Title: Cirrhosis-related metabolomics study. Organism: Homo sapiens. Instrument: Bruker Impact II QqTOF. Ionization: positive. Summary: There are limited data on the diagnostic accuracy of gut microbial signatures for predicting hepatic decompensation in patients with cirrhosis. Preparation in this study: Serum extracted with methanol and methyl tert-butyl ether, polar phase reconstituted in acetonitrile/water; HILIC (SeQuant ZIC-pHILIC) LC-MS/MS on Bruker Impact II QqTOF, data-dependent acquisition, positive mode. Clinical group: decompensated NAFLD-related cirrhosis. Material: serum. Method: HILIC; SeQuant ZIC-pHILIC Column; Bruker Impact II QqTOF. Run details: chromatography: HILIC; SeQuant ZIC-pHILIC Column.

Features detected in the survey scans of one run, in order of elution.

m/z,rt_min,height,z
82.026,24.95,7.5e2,-
175.027,24.97,6.3e2,-
158.996,24.98,6.3e2,-
173.985,24.98,5.8e2,-
329.210,24.99,7.8e2,-
125.071,25.00,5.3e2,-
221.087,25.00,8.0e2,-
315.232,25.03,1.2e3,-
82.026,25.07,6.7e2,-
201.061,25.07,5.7e2,-
73.065,25.08,6.1e2,-
305.967,25.10,7.7e2,-
217.037,25.11,6.2e2,-
128.070,25.12,6.3e2,-
132.102,25.13,4.3e2,-
141.039,25.15,4.9e2,-
126.055,25.16,5.1e2,-
81.031,25.16,1.0e3,-
175.027,25.17,7.9e2,-
217.038,25.23,8.8e2,-
158.996,25.24,5.6e2,-
173.985,25.25,7.3e2,-
141.039,25.26,6.4e2,-
132.102,25.27,5.9e2,-
73.065,25.29,5.9e2,-
217.037,25.30,6.1e2,-
329.210,25.31,6.0e2,-
201.060,25.33,7.7e2,-
128.071,25.36,7.4e2,-
172.988,25.36,4.4e2,-
163.018,25.40,8.1e2,-
81.031,25.40,7.2e2,-
82.026,25.42,8.8e2,-
172.989,25.42,5.8e2,-
177.007,25.47,5.7e2,-
173.984,25.47,5.1e2,-
143.018,25.47,4.6e2,-
175.027,25.48,8.6e2,-
305.966,25.48,6.7e2,-
82.026,25.48,6.0e2,-
125.071,25.49,5.5e2,-
329.210,25.50,6.7e2,-
219.070,25.50,4.6e2,-
132.102,25.50,5.4e2,-
201.060,25.55,7.4e2,-
173.984,25.55,7.2e2,-
158.996,25.56,7.8e2,-
217.039,25.59,6.2e2,-
175.027,25.60,6.5e2,-
104.993,25.68,9.2e2,-
173.985,25.69,4.4e2,-
126.055,25.69,4.0e2,-
82.026,25.71,6.8e2,-
125.071,25.73,5.2e2,-
128.070,25.74,6.5e2,-
312.204,25.75,4.2e2,-
175.026,25.77,7.1e2,-
128.071,25.80,6.7e2,-
73.064,25.82,4.7e2,-
81.031,25.84,9.4e2,-
219.071,25.84,7.4e2,-
217.037,25.84,6.1e2,-
177.061,25.86,4.8e2,-
73.065,25.89,6.4e2,-
163.018,25.90,7.9e2,-
219.072,25.92,5.1e2,-
201.096,25.95,5.6e2,-
125.071,25.95,4.2e2,-
329.211,25.97,6.0e2,-
315.232,26.00,9.5e2,-
173.984,26.05,6.1e2,-
116.070,26.05,5.0e2,-
177.008,26.05,3.8e2,-
128.070,26.06,6.4e2,-
161.028,26.06,3.8e2,-
102.055,26.09,4.6e2,-
329.210,26.10,6.1e2,-
158.996,26.14,6.0e2,-
125.070,26.14,6.8e2,-
311.200,26.15,1.7e3,-
73.065,26.16,4.4e2,-
201.096,26.17,5.1e2,-
219.071,26.18,7.2e2,-
217.037,26.18,7.7e2,-
175.027,26.19,6.8e2,-
82.026,26.19,7.2e2,-
315.231,26.20,9.9e2,-
172.989,26.20,6.5e2,-
163.017,26.22,7.4e2,-
125.071,26.22,9.0e2,-
305.966,26.22,8.2e2,-
175.027,26.24,5.9e2,-
143.018,26.24,4.9e2,-
158.996,26.27,5.3e2,-
73.065,26.30,5.5e2,-
128.071,26.31,5.6e2,-
329.211,26.31,7.5e2,-
143.019,26.32,4.2e2,-
125.071,26.36,6.2e2,-
143.054,26.37,1.6e3,-
